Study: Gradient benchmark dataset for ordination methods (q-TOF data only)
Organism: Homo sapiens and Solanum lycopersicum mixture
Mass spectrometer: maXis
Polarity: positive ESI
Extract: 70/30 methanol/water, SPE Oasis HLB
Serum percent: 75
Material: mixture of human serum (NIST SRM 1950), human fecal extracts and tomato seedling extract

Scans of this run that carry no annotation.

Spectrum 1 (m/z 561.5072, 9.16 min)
(95.0840,505),(97.1008,308),(109.0999,449),(111.1165,292),(121.1004,299),(123.1152,303),(133.1003,450),(135.1158,307),(147.1155,510),(149.1311,407),(161.1313,577),(163.1474,386),(165.1260,302),(175.1469,544),(189.1632,399),(193.1587,323),(245.2256,1000),(263.2361,727)

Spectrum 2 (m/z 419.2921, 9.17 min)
(95.0861,202),(140.8961,168),(152.0353,317),(159.1315,168),(193.9158,350),(194.9270,369),(210.9277,389),(264.9464,172),(271.0654,174),(295.0469,184),(311.9859,168),(336.1883,213),(351.1943,210),(353.2031,161),(359.2519,1000),(360.2621,263),(416.3149,220),(417.3106,350)

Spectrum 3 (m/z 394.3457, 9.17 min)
(86.0957,901),(91.0536,66),(95.0842,366),(97.0629,76),(106.0748,110),(107.0824,77),(109.0994,226),(111.0844,63),(119.0864,184),(121.1012,169),(123.1167,189),(132.0998,1000),(133.0999,191),(137.1331,159),(147.1138,252),(175.1550,81),(189.0013,66),(245.2208,72)

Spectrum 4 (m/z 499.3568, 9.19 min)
(105.0695,550),(128.1036,1000),(184.0686,637),(205.9957,793),(259.0495,750),(265.0473,706),(273.0587,506),(311.1381,481),(383.1907,619),(481.3123,556),(482.3270,681),(497.3170,606)

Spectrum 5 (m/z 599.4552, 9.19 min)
(109.1012,43),(145.0980,24),(319.1917,194),(320.1934,47),(337.2025,1000),(338.2051,142),(355.2126,81),(360.2125,21)

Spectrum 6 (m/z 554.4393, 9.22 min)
(107.0809,69),(130.9989,86),(135.1161,91),(149.0119,159),(149.1324,84),(167.0192,169),(207.1322,80),(223.0473,342),(321.2060,119),(339.2205,1000),(339.2831,183),(340.2225,256),(357.2339,304),(376.2748,237),(376.7655,88),(395.2373,110),(396.2456,74),(413.2519,109)

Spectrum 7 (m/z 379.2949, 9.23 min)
(115.9689,151),(119.0005,122),(121.1019,164),(127.0258,126),(130.9962,243),(149.0136,136),(167.0276,273),(172.0288,120),(177.0403,123),(185.0068,123),(204.0270,147),(233.0246,119),(321.2043,256),(322.2097,250),(339.2151,1000),(340.2225,565),(357.2372,147),(358.2279,198)

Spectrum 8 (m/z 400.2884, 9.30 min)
(98.9740,361),(105.0683,503),(116.9830,384),(119.0831,365),(121.1008,454),(123.1157,339),(131.0857,293),(133.9704,311),(135.1187,282),(145.0977,370),(177.0071,318),(189.1220,344),(198.1283,463),(343.2630,312),(359.2260,1000),(360.2322,454),(377.2356,781),(378.2351,275)

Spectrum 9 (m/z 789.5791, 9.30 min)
(109.1011,86),(184.0721,78),(285.2562,126),(286.2572,89),(303.2661,342),(321.2763,76),(339.1153,75),(395.2097,131),(403.2811,610),(404.2847,973),(405.2864,1000),(406.2896,309),(407.2955,86),(409.2900,186),(409.7625,82),(437.2211,374),(438.2179,99),(439.2180,147)

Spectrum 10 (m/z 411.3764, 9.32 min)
(107.0846,478),(109.0992,543),(119.0845,292),(121.1005,475),(133.0997,426),(135.1149,312),(147.1164,434),(149.1308,279),(161.1313,482),(175.1470,544),(177.1632,364),(187.1475,305),(189.1647,696),(191.1775,319),(201.1629,378),(203.1787,1000),(215.1776,273),(243.2100,339)

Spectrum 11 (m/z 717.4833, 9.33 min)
(187.0244,38),(199.0297,39),(209.0467,34),(213.0441,33),(229.0373,27),(283.0451,43),(337.1015,28),(337.1713,38),(337.2672,42),(349.2042,34),(375.1972,47),(377.2009,35),(403.2807,1000),(404.2819,226),(405.2913,37),(437.2151,138),(438.2191,45),(439.2094,52)

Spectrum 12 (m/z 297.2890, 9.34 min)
(91.0532,177),(93.0688,490),(95.0839,605),(97.0640,369),(97.1002,259),(107.0837,875),(109.0992,365),(111.0783,282),(121.0996,826),(125.0947,153),(135.1150,1000),(139.1104,228),(149.1315,401),(163.1446,167),(177.1631,170),(191.1776,151),(247.2418,229),(265.2509,234)

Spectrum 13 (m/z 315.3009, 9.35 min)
(83.0870,135),(93.0680,217),(95.0853,293),(97.0618,257),(107.0851,537),(109.1021,227),(121.0999,635),(123.1177,139),(135.1163,1000),(136.1210,125),(139.1094,146),(149.1310,256),(163.1479,128),(177.1650,257),(191.1797,163),(205.1990,158),(247.2424,210),(265.2493,169)

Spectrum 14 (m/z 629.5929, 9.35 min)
(109.1001,64),(111.1147,75),(121.1003,118),(125.0953,66),(135.1146,142),(149.1311,169),(153.1252,59),(163.1488,90),(177.1620,127),(181.1611,59),(191.1769,89),(209.1894,62),(247.2415,853),(248.2447,118),(265.2523,1000),(266.2543,168),(297.2773,992),(298.2810,233)

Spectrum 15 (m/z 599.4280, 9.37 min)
(121.0998,130),(187.0253,180),(201.0404,124),(269.0329,119),(283.0459,180),(285.2570,118),(303.2669,410),(321.2772,1000),(322.2803,213),(335.1860,155),(339.1101,129),(349.2011,128),(374.1984,131),(375.1967,266),(395.2067,146),(437.2173,539),(438.2245,198),(439.2166,237)

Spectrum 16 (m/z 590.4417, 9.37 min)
(98.9741,81),(189.1225,134),(198.1288,91),(210.1263,917),(219.0188,151),(219.1324,543),(321.2784,469),(322.2811,91),(335.2252,195),(359.2248,840),(360.2294,176),(377.2359,1000),(378.2385,280),(400.2706,336),(400.7741,195),(401.2348,433),(402.2437,180),(419.2447,248)

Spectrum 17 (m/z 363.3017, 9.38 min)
(91.0535,408),(93.0670,311),(95.0830,366),(105.0685,544),(107.0846,438),(109.1004,445),(119.0838,463),(121.1001,919),(131.0853,639),(133.1012,359),(137.0958,288),(145.1015,807),(147.1154,557),(159.1148,1000),(173.1306,379),(187.1462,398),(247.2426,464),(285.2577,840)

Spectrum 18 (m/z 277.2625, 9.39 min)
(91.0536,38),(95.0479,1000),(96.0528,117),(104.0642,35),(105.0703,95),(106.0728,33),(109.0666,62),(119.0822,29),(123.0794,74),(137.0987,26)

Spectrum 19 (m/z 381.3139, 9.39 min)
(93.0683,361),(95.0840,553),(105.0687,336),(107.0841,380),(109.0988,530),(113.0584,321),(119.0841,298),(121.1003,1000),(131.0834,464),(133.1001,521),(135.1154,542),(145.0997,928),(147.1139,365),(159.1156,496),(173.1317,387),(285.2580,750),(303.2690,311),(321.2774,393)

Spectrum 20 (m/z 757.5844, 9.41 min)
(377.2654,245),(378.2689,56),(403.2801,1000),(404.2840,239),(405.2869,26)

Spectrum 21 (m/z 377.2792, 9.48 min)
(95.0475,169),(109.0948,217),(113.0566,1000),(114.0635,237),(119.0829,190),(137.1306,187),(145.1030,194),(169.0136,189),(178.9855,141),(201.0042,137),(229.0303,137),(231.0679,160),(294.1309,146),(295.2583,496),(296.2676,189),(313.1794,149),(337.2038,153)

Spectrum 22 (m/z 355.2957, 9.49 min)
(91.0537,37),(93.0691,22),(95.0478,483),(96.0512,35),(105.0680,22),(109.0625,50),(113.0583,1000),(114.0613,104),(121.0999,39),(127.0718,50),(133.1006,36),(277.2512,377),(278.2557,93),(295.2618,191),(296.2710,35),(297.2695,34)

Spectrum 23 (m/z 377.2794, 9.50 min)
(95.0319,47),(95.0486,237),(95.0843,36),(109.1013,59),(113.0591,1000),(114.0615,39),(125.0217,113),(157.0008,37),(189.0006,52),(189.0302,38),(195.0204,76),(273.1308,37),(295.2595,348),(296.2680,98),(317.2458,49),(351.2239,76),(352.2277,45),(369.2313,72)

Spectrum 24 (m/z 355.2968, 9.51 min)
(87.0441,23),(91.0549,31),(95.0479,473),(95.0859,36),(96.0521,55),(105.0670,23),(109.0990,20),(113.0586,1000),(114.0614,38),(127.0756,24),(133.0997,28),(277.2525,316),(278.2560,93),(295.2620,141),(296.2654,46)

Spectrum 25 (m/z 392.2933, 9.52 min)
(95.0840,33),(108.0430,165),(110.0591,76),(136.0385,1000),(137.0419,92),(138.0547,24),(154.0471,104),(164.0352,32),(206.0748,26),(220.0967,44),(234.1110,31),(239.2363,46),(248.1297,26),(348.2906,35),(374.2682,166),(375.2761,27)

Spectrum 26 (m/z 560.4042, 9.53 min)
(95.0481,114),(113.0596,241),(158.9922,65),(169.0172,71),(173.0116,200),(175.0039,106),(183.0295,180),(187.0282,168),(197.0451,170),(201.0420,162),(209.0824,94),(277.2517,1000),(278.2561,250),(279.1613,79),(295.2632,225),(309.1731,98),(399.2068,80),(411.2069,105)

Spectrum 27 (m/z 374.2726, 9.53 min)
(113.0586,1000),(133.1023,88),(134.9980,99),(145.1042,102),(147.1160,81),(149.1316,82),(173.0123,122),(177.0092,145),(201.0033,84),(205.0422,88),(219.0137,92),(281.1478,180),(295.2605,234),(333.1888,82),(333.2146,82),(351.2209,493),(352.2363,83),(369.2303,299)

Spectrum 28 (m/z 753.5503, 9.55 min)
(125.0197,41),(377.2659,1000),(378.2678,255),(379.2684,43),(399.2501,699),(400.2546,163),(401.2624,43),(403.2771,38)

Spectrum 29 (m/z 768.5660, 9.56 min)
(136.0383,127),(137.0420,38),(138.0503,38),(154.0482,55),(168.1010,27),(239.2406,27),(374.2690,72),(377.2637,262),(391.2784,31),(392.2780,1000),(393.2835,305),(395.2776,173),(399.2511,32),(400.2427,38),(415.2726,34)

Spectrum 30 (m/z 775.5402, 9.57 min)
(184.0764,60),(193.1118,42),(249.1881,43),(392.2799,49),(395.1752,50),(395.2792,149),(396.2823,54),(399.2496,1000),(400.2513,242),(403.2845,488)

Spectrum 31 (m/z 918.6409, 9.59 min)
(159.1182,38),(209.1339,44),(236.0954,44),(319.2372,76),(337.2560,179),(338.2495,59),(355.2716,35),(357.2858,60),(358.2771,32),(368.1846,36),(394.1978,35),(490.2961,1000),(491.2991,289),(492.3042,59),(508.3124,92),(526.3129,79),(882.5983,42),(900.6024,40)

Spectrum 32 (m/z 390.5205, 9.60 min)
(92.0492,55),(108.0423,142),(110.0578,122),(136.0380,1000),(149.1388,65),(154.0499,157),(155.1080,51),(220.0847,68),(239.2504,44),(374.2711,92)

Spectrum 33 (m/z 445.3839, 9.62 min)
(105.0709,55),(118.9078,44),(121.1005,71),(123.1166,50),(149.0638,42),(149.0959,1000),(150.0983,128),(151.0730,220),(163.1111,96),(163.1496,46),(165.0907,289),(177.0930,96),(177.1342,55),(189.1294,148),(191.1073,202),(205.1234,130),(231.1358,48),(429.3483,56)

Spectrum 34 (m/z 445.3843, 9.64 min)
(135.0776,46),(137.0949,89),(149.0970,154),(163.1102,94),(165.0904,1000),(166.0964,119),(175.1150,62),(177.0888,154),(179.1062,47),(189.0935,97),(189.1274,82),(191.1068,188),(203.1058,239),(205.1225,234),(217.1253,51),(219.1341,44),(231.1354,79),(427.3551,101)

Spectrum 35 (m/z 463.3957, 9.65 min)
(149.0963,113),(163.1104,96),(165.0905,1000),(166.0936,121),(175.1116,79),(177.0914,161),(187.1101,55),(189.0917,93),(191.1058,184),(201.1258,62),(203.1069,135),(203.1434,61),(205.1223,286),(206.1251,55),(217.1231,53),(219.1375,94),(231.1399,87),(427.3571,102)

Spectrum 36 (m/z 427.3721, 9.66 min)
(137.0948,117),(149.0957,149),(163.1092,58),(165.0906,1000),(166.0930,87),(175.1115,86),(177.0905,167),(177.1267,41),(179.1056,38),(187.1100,38),(189.0914,59),(191.1053,150),(201.1245,49),(203.1064,63),(204.1113,47),(205.1229,197),(217.1225,34),(219.1388,70)

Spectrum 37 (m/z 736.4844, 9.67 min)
(130.0523,35),(142.0316,32),(144.0095,48),(162.0217,334),(165.0900,670),(166.0926,79),(179.0488,721),(180.0501,75),(233.0569,322),(245.0554,93),(272.0749,41),(291.0604,74),(308.0899,1000),(309.0938,160),(310.0842,115),(428.3644,51),(429.3651,54),(605.3995,48)

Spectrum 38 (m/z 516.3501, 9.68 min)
(109.1011,27),(116.0483,26),(132.0430,165),(133.0453,22),(134.0597,342),(136.0453,28),(144.0584,25),(160.0395,383),(161.0407,46),(162.0425,20),(178.0502,1000),(179.0504,61),(196.0594,129),(238.0717,354),(239.0754,27)

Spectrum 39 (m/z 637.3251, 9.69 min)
(147.1183,86),(161.1332,29),(163.0196,34),(177.0519,72),(239.0477,59),(337.0248,345),(338.0301,47),(393.0867,310),(394.0924,61),(411.0909,43),(413.0525,30),(469.1228,100),(476.3802,27),(525.1780,402),(526.1843,61),(581.2407,1000),(582.2488,303),(583.2484,78)

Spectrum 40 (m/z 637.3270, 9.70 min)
(147.1153,108),(177.0563,50),(239.0476,111),(295.1114,53),(337.0247,446),(338.0275,38),(393.0891,379),(394.0942,106),(469.1184,129),(525.1791,440),(526.1869,130),(581.2427,1000),(582.2448,403),(583.2532,77)

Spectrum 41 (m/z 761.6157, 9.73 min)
(135.1199,20),(184.0721,25),(335.2573,32),(336.2592,27),(341.1546,25),(378.2529,20),(381.1928,23),(381.2448,26),(381.2964,516),(382.3042,155),(383.3060,27),(403.2823,1000),(404.2853,286),(405.2895,30),(445.2937,46),(446.2988,58)

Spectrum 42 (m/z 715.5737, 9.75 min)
(150.1383,43),(177.0531,35),(184.0714,47),(295.1100,46),(335.1421,43),(335.2543,1000),(336.2613,215),(339.2908,51),(401.2586,37),(403.2819,302),(404.2886,38)

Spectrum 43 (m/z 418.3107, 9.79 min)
(108.0430,124),(109.1006,73),(135.1143,79),(136.0385,1000),(138.0538,70),(152.0350,373),(154.0498,311),(180.0294,145),(204.0640,128),(218.0808,163),(220.0983,64),(232.0970,115),(236.0914,99),(246.1111,103),(250.1058,76),(264.1218,81),(292.1616,61),(400.2822,128)

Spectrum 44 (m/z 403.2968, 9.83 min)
(113.0592,1000),(122.9931,190),(125.0221,565),(247.9397,302),(288.9775,183),(307.9611,235),(316.9469,185),(321.2752,269),(397.9604,273)

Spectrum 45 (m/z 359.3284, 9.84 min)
(81.0683,211),(83.0858,29),(91.0513,40),(93.0700,69),(95.0842,1000),(96.0896,92),(97.1014,152),(107.0878,40),(109.1004,863),(110.1030,45),(111.1171,86),(123.1165,152),(124.1185,50),(151.1477,35),(221.2251,51),(263.2635,35),(281.2860,64),(282.2900,26)

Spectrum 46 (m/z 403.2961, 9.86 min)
(95.0458,116),(113.0581,853),(117.9588,148),(121.0652,98),(125.0180,393),(133.1002,98),(133.9704,117),(135.0788,98),(135.9702,165),(137.0596,1000),(139.0600,81),(147.1164,90),(177.0925,200),(181.1292,128),(301.2475,113),(343.2628,100),(353.9596,114),(373.9665,103)

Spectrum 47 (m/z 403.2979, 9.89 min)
(95.0502,21),(109.0643,49),(111.1154,23),(113.0598,52),(115.9613,36),(131.0893,22),(133.9722,24),(137.0597,1000),(138.0609,79),(145.1037,27),(149.0925,32),(151.0754,50),(163.0741,120),(164.0800,28),(177.0908,284),(178.0943,74),(191.1074,143),(192.1186,23)

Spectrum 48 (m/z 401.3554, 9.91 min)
(109.0649,63),(137.0593,1000),(138.0634,93),(151.0750,33),(163.0755,120),(177.0904,346),(178.0920,33),(191.1063,119)

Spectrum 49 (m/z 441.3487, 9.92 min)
(89.0639,35),(134.9629,46),(158.0323,1000),(159.0411,186),(160.0471,208),(173.0182,38),(176.0419,68),(184.8932,48),(195.0184,39),(199.0705,225),(305.2824,710),(306.2793,131),(422.3236,45),(423.3401,41),(439.1953,33)

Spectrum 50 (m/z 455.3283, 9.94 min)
(173.0201,1000),(174.0222,178),(272.9290,53),(338.1718,54),(438.3043,82)

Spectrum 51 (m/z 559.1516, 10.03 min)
(223.0632,579),(223.9536,270),(224.0672,421),(225.0422,1000),(226.0454,405),(227.0328,345),(285.0078,437),(299.0624,944),(300.0749,401),(301.0675,885),(302.0637,526),(324.0304,266),(356.0625,322),(357.0652,510),(374.0964,253),(516.2324,293),(556.9896,276)

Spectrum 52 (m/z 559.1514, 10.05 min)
(208.0329,230),(223.0636,525),(224.0667,480),(225.0530,961),(226.0439,715),(227.0381,760),(286.0173,304),(287.0089,498),(288.0075,313),(299.0652,330),(300.0652,334),(301.0605,1000),(302.0616,304),(355.0689,407),(356.0724,498),(357.0692,918),(358.0672,368),(375.0769,286)

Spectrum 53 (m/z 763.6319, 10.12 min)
(236.1658,21),(250.1770,41),(379.2821,1000),(380.2853,283),(381.2867,21),(403.2818,22),(407.3136,432),(408.3143,121)

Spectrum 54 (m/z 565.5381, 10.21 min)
(95.0840,178),(97.0997,149),(107.0849,131),(109.1001,206),(111.1142,130),(121.1002,266),(135.1161,375),(139.1102,124),(149.1318,352),(153.1279,124),(163.1482,223),(177.1631,200),(191.1795,149),(247.2417,699),(248.2451,134),(265.2526,1000),(266.2591,187),(529.4996,128)

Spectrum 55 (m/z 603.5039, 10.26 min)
(184.0770,34),(258.1063,25),(261.1768,37),(265.2560,33),(279.1253,25),(320.2213,28),(321.2058,121),(322.2173,28),(339.1502,40),(339.2208,1000),(340.2281,242),(341.2282,86),(357.2324,407),(358.2372,47),(362.2360,40),(601.4454,25),(603.4999,43)

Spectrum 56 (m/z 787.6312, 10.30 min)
(184.0748,170),(360.3288,24),(401.3078,46),(402.2947,23),(403.2877,42),(405.2974,1000),(406.3015,219),(407.3127,37)

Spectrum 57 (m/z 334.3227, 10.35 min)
(96.0494,469),(97.1026,363),(98.0600,640),(107.0493,354),(107.0846,431),(109.1002,1000),(110.0639,380),(111.0663,413),(121.1024,537),(124.1205,360),(126.0886,360),(128.1089,339),(135.0797,375),(135.1195,434),(154.1194,448),(167.1302,354),(194.1529,466),(278.2430,563)

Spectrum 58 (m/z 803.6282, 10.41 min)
(125.0209,20),(285.2414,31),(361.2754,31),(405.2965,830),(406.3008,231),(407.3049,25),(421.2919,1000),(422.2527,26),(422.2941,260),(423.2979,21)

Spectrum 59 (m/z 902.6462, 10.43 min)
(147.1185,41),(201.1611,44),(236.0949,51),(309.2586,81),(339.2699,155),(355.2644,78),(356.2686,74),(357.2800,108),(358.2832,65),(405.2974,145),(406.3049,50),(492.3074,1000),(493.3123,254),(508.3004,87),(509.3084,57),(711.5367,47),(864.5649,42),(884.6145,44)

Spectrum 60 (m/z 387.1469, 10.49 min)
(109.0986,51),(147.0643,85),(149.0434,265),(165.0764,86),(167.0263,78),(167.0545,1000),(168.0583,127),(169.0563,50),(171.0309,62),(207.0396,49),(266.9967,112),(281.0402,93),(282.9969,56),(283.0302,229),(285.0316,94),(299.0624,553),(300.0669,86),(301.0582,93)

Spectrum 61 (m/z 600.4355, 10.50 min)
(145.0986,208),(151.0715,125),(157.1010,124),(159.1156,147),(163.1092,196),(165.0914,658),(195.1148,118),(203.1439,268),(207.1409,177),(221.1539,1000),(222.1509,155),(286.1873,209),(287.1973,201),(299.1985,141),(325.2168,166),(340.2372,351),(427.2777,182),(440.2908,164)

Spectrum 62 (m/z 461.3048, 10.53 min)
(109.1026,78),(121.1013,67),(135.1180,79),(149.0932,47),(152.0040,37),(163.1115,49),(164.0877,82),(165.0911,1000),(166.0959,50),(177.0879,91),(191.1044,51),(201.1300,43),(204.1115,42),(205.1260,60),(401.2693,154),(402.2647,46),(414.3517,67),(442.3397,68)

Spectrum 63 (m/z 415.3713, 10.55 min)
(107.0847,24),(123.0816,32),(135.0794,40),(151.0749,1000),(152.0766,111),(153.0835,21),(159.1179,30),(161.1324,94),(165.0932,35),(177.0873,126),(178.0922,24),(191.1067,339),(192.1096,38),(205.1228,158),(255.2102,85),(256.2166,25),(273.2214,130)

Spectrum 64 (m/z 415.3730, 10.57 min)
(123.0795,58),(151.0748,1000),(152.0788,101),(165.0918,20),(177.0907,112),(191.1061,315),(192.1090,30),(205.1212,70),(255.2105,22),(273.2197,30)

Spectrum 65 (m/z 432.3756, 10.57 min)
(95.0858,21),(123.0811,23),(150.0668,232),(151.0746,1000),(152.0792,204),(163.0792,30),(164.0806,42),(176.0823,24),(177.0913,44),(178.1003,24),(189.0865,24),(191.1054,319),(192.1108,27),(414.3499,463),(415.3519,161),(416.3584,30)

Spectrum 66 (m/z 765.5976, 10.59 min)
(147.1167,69),(201.1640,34),(215.1819,84),(221.1522,38),(245.1548,64),(309.2575,132),(319.2395,37),(321.2589,40),(337.2559,121),(338.2573,45),(339.2651,88),(355.2627,546),(356.2645,171),(357.2783,1000),(358.2791,216),(373.2744,183),(729.5339,97),(730.5493,66)

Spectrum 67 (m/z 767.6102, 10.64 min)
(161.1316,56),(175.1481,64),(193.1191,59),(222.1571,36),(261.1839,53),(275.2033,36),(309.2580,100),(337.2567,56),(339.2592,45),(355.2646,283),(356.2633,79),(357.2791,1000),(358.2790,296),(373.2720,48),(374.2795,55),(407.3093,61),(729.5536,69),(730.5468,53)

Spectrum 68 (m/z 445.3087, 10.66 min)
(135.1180,242),(165.0869,322),(203.1808,192),(264.8123,196),(285.2481,177),(303.2639,356),(359.2629,194),(385.2736,1000),(386.2698,710),(410.2920,173)

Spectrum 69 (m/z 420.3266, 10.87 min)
(80.0512,32),(107.0841,45),(108.0445,188),(109.0993,32),(110.0590,82),(136.0393,1000),(137.0340,47),(138.0516,66),(149.1256,48),(154.0467,116),(220.0966,71),(234.1124,35),(318.2018,32),(376.3238,72),(402.2981,174)

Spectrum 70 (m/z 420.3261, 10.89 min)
(95.0832,36),(108.0424,161),(109.1009,29),(110.0581,62),(111.1160,29),(123.1151,26),(136.0386,1000),(137.0411,69),(138.0482,25),(154.0505,166),(164.0338,34),(206.0807,46),(234.1121,37),(248.1267,39),(267.2703,41),(376.3249,52),(402.3020,147),(403.3077,43)

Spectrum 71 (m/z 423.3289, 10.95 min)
(95.0854,74),(108.0424,244),(109.0435,70),(136.0115,58),(136.0393,1000),(137.0417,268),(138.0526,63),(154.0505,133),(155.0608,62),(184.8827,77),(193.0798,75),(234.1112,72),(268.2654,64),(376.3197,96),(377.3308,97),(403.3078,87),(420.3148,226),(421.3111,210)

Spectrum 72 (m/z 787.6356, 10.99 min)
(147.1117,21),(184.0744,256),(221.1672,23),(312.2851,27),(313.2741,101),(357.2810,34),(360.2299,23),(397.2731,22),(405.2338,37),(405.2987,1000),(406.3018,259),(407.3019,36),(524.5036,49),(525.5072,21),(526.5124,28)

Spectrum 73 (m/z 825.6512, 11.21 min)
(123.1175,39),(161.1323,33),(209.1489,33),(233.2241,33),(241.1950,90),(315.2319,37),(350.1506,33),(357.2801,164),(358.2741,38),(381.2090,35),(397.2572,60),(397.3104,1000),(398.3125,327),(399.3116,74),(771.5784,33)

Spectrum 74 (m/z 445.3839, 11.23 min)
(137.0946,31),(149.0966,54),(163.1096,28),(164.0826,245),(165.0906,1000),(166.0952,98),(175.1117,38),(177.0904,52),(191.1066,60),(203.1078,69),(203.1418,34),(205.1231,165),(206.1293,30),(217.1232,28),(219.1384,41),(427.3508,29),(428.3643,302),(429.3704,54)
